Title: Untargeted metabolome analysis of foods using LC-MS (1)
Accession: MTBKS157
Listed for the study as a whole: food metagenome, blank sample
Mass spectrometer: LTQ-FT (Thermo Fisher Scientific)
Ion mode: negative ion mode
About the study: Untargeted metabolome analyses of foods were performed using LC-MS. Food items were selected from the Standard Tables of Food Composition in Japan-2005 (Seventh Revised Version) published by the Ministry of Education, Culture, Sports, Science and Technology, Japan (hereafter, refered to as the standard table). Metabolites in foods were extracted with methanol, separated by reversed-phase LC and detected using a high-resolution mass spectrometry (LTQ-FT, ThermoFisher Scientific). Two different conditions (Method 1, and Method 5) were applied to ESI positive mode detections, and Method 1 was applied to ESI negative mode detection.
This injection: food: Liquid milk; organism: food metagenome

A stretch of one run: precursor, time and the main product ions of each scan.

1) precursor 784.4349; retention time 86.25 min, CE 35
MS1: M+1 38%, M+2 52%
439.1660; 6
454.2731; 100
748.3102; 14
749.0764; 6
765.5529; 4

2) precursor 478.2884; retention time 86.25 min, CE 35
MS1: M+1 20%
281.2353; 61
282.2753; 100
283.3201; 47
462.0319; 8

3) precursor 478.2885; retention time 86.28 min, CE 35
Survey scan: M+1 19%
281.2763; 100

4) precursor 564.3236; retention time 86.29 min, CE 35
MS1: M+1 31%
504.4051; 100
528.3027; 5

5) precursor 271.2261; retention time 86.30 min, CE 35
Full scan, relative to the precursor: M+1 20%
208.9507; 5
211.1924; 16
227.1900; 17
235.2089; 6
253.2905; 100
255.1667; 5

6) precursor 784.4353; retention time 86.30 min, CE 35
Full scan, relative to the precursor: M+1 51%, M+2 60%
439.2894; 9
454.2875; 100
710.3815; 5
747.9759; 4
748.6562; 20

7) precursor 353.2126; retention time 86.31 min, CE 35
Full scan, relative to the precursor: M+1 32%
309.1422; 6
335.3699; 100
337.2715; 15

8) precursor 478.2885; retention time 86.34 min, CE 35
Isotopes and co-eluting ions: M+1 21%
281.2633; 100

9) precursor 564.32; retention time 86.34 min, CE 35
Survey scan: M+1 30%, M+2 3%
504.2742; 100

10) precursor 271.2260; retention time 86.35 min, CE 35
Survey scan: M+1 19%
225.2233; 39
227.1462; 5
235.0132; 6
253.2226; 100
255.0248; 5

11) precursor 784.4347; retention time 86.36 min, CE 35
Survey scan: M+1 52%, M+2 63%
454.1592; 100
726.3310; 11
738.7715; 6
748.6793; 17

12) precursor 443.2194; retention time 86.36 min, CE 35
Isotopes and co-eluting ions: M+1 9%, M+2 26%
169.1936; 14
311.2918; 15
335.2115; 21
337.4024; 14
339.2999; 42
353.2112; 100
355.3852; 14
389.1507; 49
397.0676; 23
401.1217; 16
405.7438; 23
407.3637; 33
424.6898; 38
425.3696; 59

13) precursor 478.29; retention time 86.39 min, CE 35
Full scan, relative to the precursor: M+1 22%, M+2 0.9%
281.2846; 100

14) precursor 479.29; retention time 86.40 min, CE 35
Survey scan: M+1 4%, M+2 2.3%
281.3176; 100
282.3280; 46

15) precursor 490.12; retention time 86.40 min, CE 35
454.1957; 100

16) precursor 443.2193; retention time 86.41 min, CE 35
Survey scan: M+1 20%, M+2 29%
237.2142; 17
295.3058; 15
321.1935; 17
335.1285; 40
337.1807; 40
353.4117; 96
388.6987; 18
389.3419; 17
397.3438; 41
399.2229; 23
401.1677; 15
409.3126; 15
416.2041; 29
425.3674; 100

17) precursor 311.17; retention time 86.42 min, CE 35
182.9670; 100
184.0664; 11
196.9814; 9
198.1617; 12
211.9795; 5
239.2243; 5
249.2787; 26
267.1051; 11
293.1957; 53

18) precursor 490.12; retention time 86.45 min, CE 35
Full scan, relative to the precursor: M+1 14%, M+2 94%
454.1649; 100

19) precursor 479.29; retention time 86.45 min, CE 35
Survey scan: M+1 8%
281.3112; 100
282.3108; 60

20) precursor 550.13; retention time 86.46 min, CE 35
201.9603; 14
219.9358; 56
263.7211; 5
454.2818; 100
512.9457; 7
514.3367; 24
531.4985; 4
532.8162; 10

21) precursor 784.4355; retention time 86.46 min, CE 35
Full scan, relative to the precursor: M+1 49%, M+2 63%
454.2439; 15
455.1186; 22
456.3063; 100
748.6342; 8
749.5844; 7
750.4712; 14

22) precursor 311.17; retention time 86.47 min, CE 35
182.9731; 100
184.1279; 19
197.0600; 7
198.0031; 5
225.1370; 5
239.2096; 5
247.2255; 7
249.1652; 26
267.2565; 12
293.2531; 56

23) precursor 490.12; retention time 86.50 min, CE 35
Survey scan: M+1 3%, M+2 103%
454.1764; 100

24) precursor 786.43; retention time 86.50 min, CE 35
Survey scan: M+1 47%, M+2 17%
441.3088; 5
454.3058; 20
455.2739; 20
456.2338; 100
698.6376; 5
740.4882; 6
748.2158; 5
749.5764; 9
750.5671; 19

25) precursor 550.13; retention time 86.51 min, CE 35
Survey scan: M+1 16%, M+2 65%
201.8785; 21
219.8817; 72
454.2796; 100
477.3319; 6
513.5779; 13
514.2653; 36
532.0718; 5

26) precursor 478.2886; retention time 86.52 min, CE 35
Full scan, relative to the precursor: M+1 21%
281.2872; 100

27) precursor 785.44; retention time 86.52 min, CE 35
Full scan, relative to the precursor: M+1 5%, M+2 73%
453.5252; 6
454.2613; 100
455.3357; 58
748.3682; 9
749.4726; 28

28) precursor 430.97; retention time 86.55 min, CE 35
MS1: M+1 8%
162.1739; 16
168.9067; 84
231.0359; 55
281.1031; 100
340.2656; 47
341.3833; 50
343.7421; 17
344.3545; 27
358.3146; 31
385.6924; 21
387.1746; 48
393.7567; 28
412.1530; 84
413.2189; 59

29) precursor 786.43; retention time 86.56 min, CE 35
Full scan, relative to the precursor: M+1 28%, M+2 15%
454.2925; 14
455.2585; 30
456.2156; 100
740.3008; 5
748.1365; 5
749.5561; 6
750.6201; 13

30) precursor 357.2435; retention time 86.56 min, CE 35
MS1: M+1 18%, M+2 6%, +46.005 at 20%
199.0750; 5
215.2657; 5
283.3226; 4
285.2469; 5
299.3553; 6
323.3238; 10
339.3504; 100
341.2068; 17

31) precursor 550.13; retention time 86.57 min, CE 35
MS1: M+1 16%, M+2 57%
166.9331; 4
201.8758; 14
219.8664; 59
311.0724; 5
454.2010; 100
479.2704; 5
488.4069; 9
496.4039; 7
504.2207; 12
505.3895; 6
508.3698; 6
514.1531; 28
532.0148; 18
535.3710; 6

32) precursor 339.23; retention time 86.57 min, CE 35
183.0200; 33
183.9662; 7
293.1783; 8
295.1892; 8
321.2802; 100
323.3547; 29

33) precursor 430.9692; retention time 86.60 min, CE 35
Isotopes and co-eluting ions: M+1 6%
169.0218; 61
281.1356; 100
283.1556; 12
335.1144; 9
339.3797; 28
350.1991; 18
370.3392; 9
382.4387; 11
385.1484; 15
386.0677; 10
386.9875; 12
392.2452; 54
394.0840; 52
413.3633; 31

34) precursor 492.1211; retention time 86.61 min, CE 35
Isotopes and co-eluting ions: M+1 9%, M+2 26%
454.2428; 38
455.1689; 25
456.2163; 100

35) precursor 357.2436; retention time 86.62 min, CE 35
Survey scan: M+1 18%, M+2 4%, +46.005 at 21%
201.0937; 5
271.2504; 4
313.2155; 5
323.2303; 10
338.2278; 4
339.2560; 100
341.3701; 17

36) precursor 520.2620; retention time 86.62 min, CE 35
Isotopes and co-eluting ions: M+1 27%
152.9900; 6
433.3171; 100
474.1690; 6
482.2379; 7
484.1975; 30
485.3464; 4
501.6060; 10
502.5490; 9

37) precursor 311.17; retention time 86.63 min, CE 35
170.1254; 5
182.9397; 100
184.0177; 15
197.1182; 15
197.9227; 10
211.9157; 6
239.1451; 6
249.1924; 37
267.2312; 20
293.2145; 61

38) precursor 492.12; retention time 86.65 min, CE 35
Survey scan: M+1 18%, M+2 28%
454.2154; 50
455.2597; 41
456.2361; 100

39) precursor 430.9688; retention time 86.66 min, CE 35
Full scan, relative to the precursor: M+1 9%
168.9721; 100
219.1267; 10
263.0201; 7
280.9450; 73
311.0137; 10
351.2442; 6
371.2426; 5
386.2160; 8
387.1540; 7
392.0520; 6
394.0488; 16
412.3116; 8
413.1558; 6
414.1537; 12

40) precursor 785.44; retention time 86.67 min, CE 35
439.4080; 6
454.2190; 100
455.2786; 59
748.6925; 9
749.6852; 20
767.3209; 6

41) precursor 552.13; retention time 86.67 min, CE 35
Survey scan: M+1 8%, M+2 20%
203.8687; 12
219.8507; 10
221.8324; 79
454.4072; 15
455.2908; 8
456.3110; 100
477.4799; 5
506.0844; 9
507.2318; 5
508.2062; 7
514.3272; 11
515.7601; 14
516.3686; 25
533.4854; 7

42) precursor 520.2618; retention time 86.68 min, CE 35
433.3478; 100
482.2469; 19
484.1492; 47
501.4377; 6

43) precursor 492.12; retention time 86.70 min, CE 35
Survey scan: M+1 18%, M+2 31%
454.2284; 56
455.2631; 30
456.2271; 100

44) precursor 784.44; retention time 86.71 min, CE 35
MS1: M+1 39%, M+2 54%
454.1981; 100
748.5032; 17

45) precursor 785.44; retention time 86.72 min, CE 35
454.1922; 100
455.2339; 54
748.3467; 13
749.5564; 22

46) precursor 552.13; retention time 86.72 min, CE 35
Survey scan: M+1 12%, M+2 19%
201.8472; 6
203.8471; 16
219.9085; 27
220.8987; 6
221.7727; 65
456.2646; 100
506.1875; 16
507.1395; 8
508.0330; 5
514.4067; 16
515.4808; 6
516.2286; 29
528.4211; 6
543.1557; 7

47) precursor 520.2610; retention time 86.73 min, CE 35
433.3698; 100
446.2009; 6
448.1433; 5
482.3167; 29
484.1379; 39
501.3143; 5
502.5206; 5

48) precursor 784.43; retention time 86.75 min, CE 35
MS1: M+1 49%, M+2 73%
454.2852; 100
748.5235; 15

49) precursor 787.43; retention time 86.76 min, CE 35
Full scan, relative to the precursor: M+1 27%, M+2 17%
454.2757; 5
455.3378; 17
456.3295; 100
457.2111; 89
748.7208; 6
749.6275; 17
750.6889; 6
751.5120; 23

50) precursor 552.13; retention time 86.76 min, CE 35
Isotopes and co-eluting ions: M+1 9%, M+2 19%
201.9449; 7
203.8987; 16
219.8142; 7
221.1764; 7
221.8896; 53
456.3441; 100
506.3487; 7
507.1634; 5
514.4063; 11
515.7119; 15
516.5466; 16
535.5096; 5

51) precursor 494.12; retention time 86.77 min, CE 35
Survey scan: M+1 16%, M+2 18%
447.8247; 5
448.9751; 4
455.2074; 40
456.1870; 100
457.2213; 61
458.2894; 80
475.2950; 5
476.2514; 9
479.2191; 6

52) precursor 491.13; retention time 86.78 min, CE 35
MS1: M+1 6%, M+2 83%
454.1809; 100
455.2505; 53
456.3650; 11

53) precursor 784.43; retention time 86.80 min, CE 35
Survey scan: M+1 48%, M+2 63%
454.2665; 100
748.6205; 24

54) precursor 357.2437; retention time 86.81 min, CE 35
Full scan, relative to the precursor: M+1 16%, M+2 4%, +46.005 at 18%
201.0832; 4
285.2701; 7
299.2840; 6
311.0504; 4
313.2460; 7
323.2755; 14
339.2846; 100
341.2936; 16

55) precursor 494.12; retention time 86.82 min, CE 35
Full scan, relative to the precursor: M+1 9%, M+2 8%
455.2070; 29
456.2093; 100
457.2326; 56
458.2554; 58
479.2962; 7

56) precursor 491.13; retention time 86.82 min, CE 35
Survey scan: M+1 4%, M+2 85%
454.2231; 100
455.2030; 40
456.3168; 7

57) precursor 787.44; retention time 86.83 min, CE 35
454.2000; 8
455.2210; 17
456.2426; 100
457.2600; 77
748.6712; 4
749.7396; 15
751.5533; 10
768.8154; 7

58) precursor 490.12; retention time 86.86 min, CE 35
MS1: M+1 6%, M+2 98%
454.1902; 100

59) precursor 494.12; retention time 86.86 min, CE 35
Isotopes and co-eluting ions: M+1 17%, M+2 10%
447.4989; 5
455.4956; 20
456.2527; 100
457.3962; 54
458.2919; 62
475.3669; 9
476.3705; 16
477.3240; 7
479.4424; 5

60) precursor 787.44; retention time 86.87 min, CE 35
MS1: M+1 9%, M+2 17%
441.3943; 5
454.2241; 10
455.1615; 11
456.1285; 100
457.2288; 65
503.1880; 7
748.5294; 12
749.5989; 9
750.9578; 6
751.8610; 12
769.2272; 33

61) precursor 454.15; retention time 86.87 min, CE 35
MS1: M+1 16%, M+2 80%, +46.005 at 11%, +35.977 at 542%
200.9348; 68
255.1385; 8
256.3044; 7
313.1108; 5
407.3509; 100
408.4208; 45
418.2824; 14
419.3994; 15
431.1720; 5
435.1955; 8
436.1360; 7
439.3314; 24

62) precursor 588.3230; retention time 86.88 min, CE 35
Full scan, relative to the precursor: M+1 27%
528.3328; 100
551.8473; 7
570.7132; 12

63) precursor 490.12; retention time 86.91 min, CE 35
454.1784; 100

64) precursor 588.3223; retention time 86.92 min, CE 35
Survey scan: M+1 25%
528.3354; 100
570.3325; 9

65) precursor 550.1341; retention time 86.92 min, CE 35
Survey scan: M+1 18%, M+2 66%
167.0137; 10
200.9304; 7
219.7921; 98
232.2686; 5
257.8893; 7
405.3939; 9
454.2369; 100
455.1376; 6
471.8357; 5
476.4535; 10
478.1634; 6
506.7956; 12
512.3503; 6
514.1506; 72

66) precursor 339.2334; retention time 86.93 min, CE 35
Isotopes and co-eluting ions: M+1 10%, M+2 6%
182.9935; 23
183.9661; 6
197.1230; 6
295.2288; 4
321.2436; 100
323.2862; 28

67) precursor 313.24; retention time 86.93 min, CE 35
184.9655; 10
197.1840; 8
199.2216; 7
213.0439; 5
251.3042; 17
253.2838; 26
267.2145; 9
269.2184; 9
269.9863; 9
295.1859; 100

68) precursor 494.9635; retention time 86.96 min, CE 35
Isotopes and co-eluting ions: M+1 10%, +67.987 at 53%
431.0960; 100
456.2404; 15
458.2748; 13
459.1258; 5

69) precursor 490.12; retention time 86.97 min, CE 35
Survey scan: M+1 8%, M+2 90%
454.2308; 100
455.2782; 4

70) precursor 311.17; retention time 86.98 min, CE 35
182.9626; 100
184.0471; 21
197.0466; 23
198.2321; 4
225.1101; 4
239.1432; 13
248.7889; 8
265.1712; 5
267.2476; 17
273.0867; 4
283.1756; 4
293.2626; 92

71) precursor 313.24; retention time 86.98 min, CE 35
197.2024; 20
199.2096; 22
213.2667; 6
251.3042; 28
253.2815; 17
267.2089; 14
269.2235; 21
295.2287; 100

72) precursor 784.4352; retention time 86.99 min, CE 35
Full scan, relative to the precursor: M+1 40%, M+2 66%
454.2375; 21
455.4773; 37
456.3487; 100
492.8529; 9
739.9771; 13
742.7626; 4
748.2737; 4
750.1838; 23
750.9629; 12
768.7219; 8

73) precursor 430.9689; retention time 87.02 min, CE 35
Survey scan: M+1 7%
168.9621; 81
169.9529; 7
231.1021; 6
280.9673; 100
313.2681; 4
361.3651; 4
366.9872; 4
389.2311; 6
392.4420; 8
394.1938; 6
413.3870; 11

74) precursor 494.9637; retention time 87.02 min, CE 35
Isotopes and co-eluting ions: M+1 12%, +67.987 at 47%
431.0630; 100
456.3495; 14
457.4828; 9
458.3918; 9
459.3434; 5

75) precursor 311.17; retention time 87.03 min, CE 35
183.0392; 100
183.9528; 19
197.0291; 11
211.9108; 7
226.2289; 6
239.1878; 5
243.2372; 5
247.3040; 6
267.2446; 17
293.1903; 50

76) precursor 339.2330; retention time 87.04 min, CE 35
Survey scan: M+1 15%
183.0053; 45
275.0400; 5
295.2497; 11
321.3016; 100
323.3894; 33

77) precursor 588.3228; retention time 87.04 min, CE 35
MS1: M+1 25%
528.3526; 100
551.8882; 5
570.2942; 7

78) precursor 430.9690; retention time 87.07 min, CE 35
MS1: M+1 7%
168.9269; 100
231.0048; 11
241.1358; 4
281.0717; 94
282.2117; 6
339.3607; 5
342.8178; 6
357.1910; 5
387.2141; 7
402.4345; 5
412.7939; 9
413.3986; 4
415.0185; 5

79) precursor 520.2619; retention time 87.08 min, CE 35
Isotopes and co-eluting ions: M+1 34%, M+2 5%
433.2081; 100
446.2388; 5
476.5192; 4
482.1218; 6
484.3145; 13
501.5437; 4

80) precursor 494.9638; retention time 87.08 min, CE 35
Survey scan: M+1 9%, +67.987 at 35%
431.1135; 100
456.3077; 14
458.3762; 6

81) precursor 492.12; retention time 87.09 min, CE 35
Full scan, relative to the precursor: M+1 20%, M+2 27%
448.1947; 5
454.3059; 56
455.3901; 23
456.2701; 100

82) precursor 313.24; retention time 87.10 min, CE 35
183.1998; 4
185.0038; 9
197.1740; 17
199.2112; 12
253.2484; 21
269.1939; 17
295.2849; 100
297.1949; 7

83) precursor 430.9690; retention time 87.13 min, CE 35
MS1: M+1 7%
168.8707; 84
230.9085; 8
281.1004; 100
363.2328; 5
387.3481; 5
412.0203; 7
413.2768; 11

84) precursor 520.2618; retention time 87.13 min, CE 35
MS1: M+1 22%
433.3506; 100
476.2133; 4
482.2320; 5
484.1682; 9

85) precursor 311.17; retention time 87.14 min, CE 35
170.0725; 11
182.9678; 100
184.0150; 25
197.0710; 13
198.1567; 6
217.2316; 5
247.1678; 4
249.2263; 22
264.8894; 4
267.0183; 26
293.1432; 61

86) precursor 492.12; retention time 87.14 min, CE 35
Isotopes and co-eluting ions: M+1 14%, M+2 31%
445.7173; 6
454.1911; 59
455.2760; 18
456.2254; 100
475.4719; 6

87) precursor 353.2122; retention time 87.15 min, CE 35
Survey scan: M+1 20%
259.2672; 32
317.1611; 6
335.3572; 100
337.2430; 24

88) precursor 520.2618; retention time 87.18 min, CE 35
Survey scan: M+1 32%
153.0701; 5
433.2615; 100
482.2443; 4
484.2205; 9
501.5555; 7
502.3754; 5

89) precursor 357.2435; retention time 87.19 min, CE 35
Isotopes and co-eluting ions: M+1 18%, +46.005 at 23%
215.1776; 5
297.3455; 6
313.2342; 4
339.2604; 100
341.3009; 23

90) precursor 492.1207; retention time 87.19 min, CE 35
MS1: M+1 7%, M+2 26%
445.4969; 5
454.2156; 48
455.3970; 16
456.2996; 100
474.0662; 6

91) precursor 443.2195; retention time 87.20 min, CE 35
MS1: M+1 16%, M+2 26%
165.1158; 18
328.7135; 16
335.2357; 31
337.3299; 15
339.1121; 17
353.2276; 50
355.3088; 16
371.2591; 16
387.3781; 100
389.4453; 26
397.3942; 15
406.4402; 18
407.2274; 25
425.0002; 55
